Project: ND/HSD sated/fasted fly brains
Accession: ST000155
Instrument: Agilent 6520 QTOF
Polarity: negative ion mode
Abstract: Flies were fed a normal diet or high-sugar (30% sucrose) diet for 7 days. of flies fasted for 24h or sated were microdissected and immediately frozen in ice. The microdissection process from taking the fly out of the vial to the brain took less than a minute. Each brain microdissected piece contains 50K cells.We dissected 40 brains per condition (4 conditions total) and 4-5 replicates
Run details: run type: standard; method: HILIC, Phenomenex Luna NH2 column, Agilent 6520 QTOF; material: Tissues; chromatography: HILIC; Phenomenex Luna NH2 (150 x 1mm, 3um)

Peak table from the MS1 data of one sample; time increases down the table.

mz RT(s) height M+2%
263.047 413 6.1e2 -
129.090 413 6.0e2 -
275.105 413 5.6e2 -
336.897 414 1.2e3 -
325.023 414 8.3e2 -
253.019 414 6.8e2 -
143.107 415 1.4e3 -
112.983 415 6.6e2 -
209.933 415 5.7e2 -
1031.983 416 8.7e2 -
258.920 417 8.2e2 -
1042.044 417 7.4e2 -
152.933 417 5.5e2 -
370.867 418 6.6e2 -
983.995 419 1.3e3 -
249.027 420 1.7e3 -
194.905 420 9.8e2 -
294.889 420 5.9e2 -
115.076 421 9.9e2 -
227.203 421 8.5e2 -
212.912 421 7.0e2 -
377.080 421 6.7e2 -
271.084 421 6.6e2 -
138.019 421 6.0e2 -
212.075 421 6.0e2 -
1015.984 422 1.7e3 -
235.179 422 1.1e3 -
135.971 422 9.2e2 -
194.936 422 8.6e2 -
706.994 422 7.3e2 -
330.985 422 6.1e2 -
261.058 423 1.2e3 -
285.044 423 1.1e3 -
214.914 423 7.9e2 -
121.028 424 1.1e3 -
256.236 424 1.0e3 -
112.985 424 7.4e2 -
377.088 424 7.0e2 -
196.901 424 6.9e2 -
289.910 424 5.8e2 -
212.071 425 6.3e2 -
116.999 425 5.5e2 -
205.160 426 6.7e2 -
807.993 426 5.6e2 -
156.946 427 1.0e3 -
235.183 427 7.5e2 -
241.216 427 6.0e2 -
312.902 427 5.6e2 -
177.041 428 1.1e3 -
325.021 428 1.0e3 -
386.820 428 6.9e2 -
377.081 428 6.7e2 -
110.976 428 6.0e2 -
285.184 428 5.8e2 -
270.881 429 1.7e3 -
287.911 429 9.9e2 -
94.981 429 9.4e2 -
233.044 429 9.2e2 -
211.137 429 6.5e2 -
137.933 429 5.4e2 -
141.016 430 8.9e2 -
417.072 430 6.9e2 -
274.051 430 6.6e2 -
386.815 430 6.1e2 -
120.038 431 1.5e3 -
212.911 431 7.2e2 -
212.075 431 6.4e2 -
997.014 432 1.6e3 -
132.936 433 1.5e3 -
293.890 433 6.9e2 -
121.030 433 6.7e2 -
339.033 433 6.3e2 -
174.954 434 1.6e3 -
270.879 434 1.6e3 -
194.936 434 9.5e2 -
150.941 434 8.2e2 -
186.975 434 8.2e2 -
366.886 434 7.9e2 -
248.045 434 5.7e2 -
284.267 436 5.7e2 -
214.912 437 6.7e2 -
263.046 437 6.0e2 -
258.920 438 8.9e2 -
287.908 438 8.1e2 -
390.815 438 6.4e2 -
208.070 439 1.4e3 -
325.017 440 1.0e3 -
227.199 440 7.5e2 -
270.883 441 1.2e3 -
186.971 442 8.6e2 -
807.988 442 6.9e2 -
794.009 442 5.6e2 -
1030.012 443 1.4e3 -
605.997 443 7.3e2 -
281.248 443 6.8e2 -
211.132 443 6.2e2 -
267.159 443 5.7e2 -
271.085 443 5.5e2 -
388.815 445 7.1e2 -
227.203 446 9.0e2 -
114.926 446 7.5e2 -
141.017 447 7.4e2 -
1176.231 448 5.5e2 -
327.012 449 5.6e2 -
234.923 450 1.4e3 -
205.160 451 8.1e2 -
727.992 451 7.1e2 -
287.911 452 9.7e2 -
185.154 454 7.6e2 -
423.091 456 5.5e2 -
212.072 458 6.5e2 -
129.090 460 6.0e2 -
212.911 460 5.4e2 -
209.933 461 7.4e2 -
194.936 462 9.8e2 -
194.901 462 7.9e2 -
199.170 462 7.0e2 -
214.914 464 8.1e2 -
263.048 464 6.0e2 -
285.046 467 1.1e3 -
258.922 468 8.2e2 -
225.078 468 6.0e2 -
248.042 468 5.6e2 -
271.085 470 6.4e2 -
293.175 471 9.9e2 -
150.943 471 6.3e2 -
1042.041 472 7.7e2 -
199.169 473 8.4e2 -
271.081 473 6.9e2 -
227.201 474 9.7e2 -
212.915 474 6.7e2 -
286.104 474 6.5e2 -
274.878 474 5.6e2 -
313.182 475 9.4e2 -
339.033 475 6.4e2 -
969.005 475 6.1e2 -
235.181 477 9.8e2 -
249.030 479 1.6e3 -
143.107 479 1.3e3 -
352.858 479 8.0e2 -
370.867 479 7.0e2 -
119.976 481 1.0e3 -
253.017 481 8.7e2 -
115.076 481 8.3e2 -
1034.990 482 1.1e3 -
267.156 482 6.9e2 -
196.902 483 7.2e2 -
270.883 484 1.4e3 -
139.005 484 9.9e2 -
177.039 484 9.8e2 -
293.888 484 7.9e2 -
263.044 484 7.4e2 -
706.993 484 6.7e2 -
199.172 484 6.4e2 -
327.015 484 6.3e2 -
330.984 484 5.5e2 -
284.269 484 5.5e2 -
156.945 485 1.1e3 -
233.043 485 8.0e2 -
354.851 486 6.4e2 -
139.008 487 1.0e3 -
120.038 489 7.9e2 -
237.081 489 6.2e2 -
230.983 489 5.8e2 -
115.078 490 7.5e2 -
177.041 491 1.2e3 -
194.905 492 8.7e2 -
274.882 492 5.9e2 -
185.152 492 5.9e2 -
94.981 492 5.5e2 -
310.904 494 1.6e3 -
366.889 495 6.3e2 -
388.812 497 5.8e2 -
315.254 498 1.2e3 -
352.856 498 8.9e2 -
263.048 499 7.0e2 -
152.933 499 6.3e2 -
150.934 499 5.6e2 -
270.881 500 1.4e3 -
196.905 500 7.6e2 -
287.912 501 8.6e2 -
233.042 502 8.7e2 -
1031.979 502 7.7e2 -
274.878 502 5.8e2 -
691.974 503 1.3e3 -
235.180 503 7.2e2 -
209.932 503 5.5e2 -
605.997 505 6.0e2 -
325.019 506 1.2e3 -
370.865 507 7.0e2 -
173.117 508 8.9e2 -
807.990 508 6.9e2 -
268.897 509 6.4e2 -
261.057 510 1.1e3 -
212.073 510 6.2e2 -
325.021 511 1.1e3 -
339.034 511 7.7e2 -
274.050 512 5.5e2 -
281.252 512 5.5e2 -
186.973 513 9.4e2 -
354.853 513 6.1e2 -
366.884 514 8.6e2 -
212.911 514 7.2e2 -
274.053 514 5.9e2 -
293.173 514 5.6e2 -
155.948 516 1.1e3 -
380.978 516 6.5e2 -
256.236 519 7.4e2 -
281.248 522 8.0e2 -
268.157 523 8.4e2 -
294.890 523 7.5e2 -
263.048 523 6.7e2 -
293.891 524 6.3e2 -
794.008 525 5.7e2 -
311.905 525 5.5e2 -
249.150 526 7.3e2 -
249.028 527 1.6e3 -
234.921 527 1.5e3 -
312.901 527 6.1e2 -
209.071 528 1.0e3 -
271.085 528 6.7e2 -
315.252 528 6.3e2 -
194.927 529 1.1e3 -
214.913 529 1.1e3 -
209.935 529 6.3e2 -
269.173 529 5.9e2 -
388.816 529 5.8e2 -
253.019 530 1.1e3 -
211.062 530 6.3e2 -
274.049 531 5.7e2 -
155.946 532 1.4e3 -
287.910 532 8.7e2 -
112.984 532 7.5e2 -
267.160 532 6.3e2 -
263.044 532 6.3e2 -
169.086 533 1.1e3 -
307.192 533 1.0e3 -
233.046 533 8.9e2 -
135.970 533 7.5e2 -
205.162 533 6.3e2 -
315.251 533 5.7e2 -
339.034 534 6.6e2 -
330.983 534 6.5e2 -
293.891 534 5.5e2 -
208.071 535 1.8e3 -
94.981 536 6.8e2 -
235.181 537 1.0e3 -
287.912 537 9.1e2 -
112.981 537 7.7e2 -
171.101 537 7.3e2 -
339.038 537 6.9e2 -
364.890 538 1.6e3 -
234.923 538 1.5e3 -
285.047 538 1.2e3 -
352.855 538 1.1e3 -
275.103 538 5.9e2 -
272.882 538 5.7e2 -
209.067 539 1.2e3 -
289.909 539 5.7e2 -
116.962 540 1.5e3 -
1034.990 540 1.1e3 -
120.038 540 1.1e3 -
325.018 540 1.0e3 -
121.030 540 7.6e2 -
881.023 540 5.7e2 -
270.882 541 1.7e3 -
227.128 541 1.6e3 -
156.946 541 1.1e3 -
336.899 541 1.1e3 -
253.023 541 1.0e3 -
325.024 541 7.7e2 -
192.903 542 1.6e3 -
137.026 542 8.4e2 -
370.867 542 6.9e2 -
807.991 542 6.6e2 -
212.074 542 6.1e2 -
241.216 542 5.8e2 -
1031.970 545 7.2e2 -
146.964 548 6.7e2 -
129.092 549 9.3e2 -
187.095 550 6.6e2 -
171.138 551 1.5e3 -
199.170 551 6.5e2 -
1030.017 554 1.1e3 -
1031.981 554 6.7e2 -
352.040 554 6.1e2 -
391.907 555 9.6e2 -
706.996 555 7.0e2 -
227.198 555 6.6e2 -
98.952 555 5.9e2 -
94.980 555 5.6e2 -
271.086 558 6.1e2 -
114.926 559 1.1e3 -
1042.031 560 5.8e2 -
177.039 561 8.6e2 -
233.923 562 1.0e3 -
261.059 562 6.6e2 -
194.938 563 1.0e3 -
271.085 564 6.3e2 -
235.180 565 7.5e2 -
214.915 565 6.9e2 -
233.043 566 8.0e2 -
135.970 569 6.2e2 -
177.041 571 9.4e2 -
129.093 571 5.4e2 -
192.903 572 1.4e3 -
256.234 573 8.0e2 -
807.989 573 5.9e2 -
233.046 576 8.7e2 -
281.252 576 5.7e2 -
115.076 577 1.2e3 -
241.217 578 6.1e2 -
138.939 579 7.1e2 -
339.034 579 6.0e2 -
194.933 581 7.2e2 -
214.914 582 6.8e2 -
327.015 583 6.5e2 -
249.031 584 1.3e3 -
366.885 584 8.1e2 -
293.890 584 6.9e2 -
227.202 584 6.2e2 -
177.044 585 7.7e2 -
125.043 585 7.2e2 -
245.042 586 1.6e3 -
354.857 587 5.6e2 -
381.088 588 7.5e2 -
313.930 588 5.8e2 -
706.994 588 5.7e2 -
325.019 590 1.3e3 -
235.180 590 8.0e2 -
339.033 591 9.9e2 -
1031.984 591 6.2e2 -
370.867 596 7.3e2 -
881.025 596 6.3e2 -
210.923 597 1.4e3 -
261.056 597 5.5e2 -
245.044 598 1.3e3 -
294.892 598 8.2e2 -
120.037 599 9.6e2 -
186.974 599 7.1e2 -
234.922 600 1.3e3 -
227.199 600 6.6e2 -
156.949 601 1.0e3 -
352.858 601 7.8e2 -
310.901 604 1.6e3 -
217.075 604 1.3e3 -
94.981 604 6.0e2 -
233.924 605 1.4e3 -
249.030 605 1.2e3 -
121.027 605 5.5e2 -
352.854 606 9.4e2 -
199.172 608 5.6e2 -
194.936 609 7.5e2 -
186.972 609 5.6e2 -
120.994 610 7.0e2 -
176.982 611 6.7e2 -
691.975 612 1.2e3 -
192.905 612 6.3e2 -
194.903 612 6.0e2 -
366.883 614 6.8e2 -
354.854 614 5.4e2 -
231.087 617 8.6e2 -
339.031 617 5.5e2 -
156.948 618 1.2e3 -
1030.013 618 1.1e3 -
287.910 618 6.7e2 -
156.990 618 6.4e2 -
193.052 619 1.2e3 -
227.201 619 1.0e3 -
370.867 619 7.1e2 -
245.044 620 1.3e3 -
366.889 621 5.6e2 -
238.986 621 5.5e2 -
115.074 622 6.9e2 -
122.970 623 6.3e2 -
199.170 624 5.7e2 -
228.161 625 1.1e3 -
327.015 625 7.6e2 -
235.184 625 5.9e2 -
241.071 625 5.6e2 -
285.097 627 1.1e3 -
177.041 627 7.9e2 -
196.985 627 5.8e2 -
146.990 628 5.5e2 -
339.037 629 6.5e2 -
94.981 631 7.3e2 -
209.065 632 6.1e2 -
294.895 632 5.5e2 -
160.009 634 5.9e2 -
285.049 634 5.7e2 -
958.972 636 6.1e2 -
217.071 637 1.5e3 -
285.101 637 1.5e3 -
270.886 637 7.1e2 -
364.888 638 1.4e3 -
233.048 638 6.2e2 -
186.973 638 5.8e2 -
249.034 640 9.0e2 -
135.968 640 6.7e2 -
199.172 642 5.6e2 -
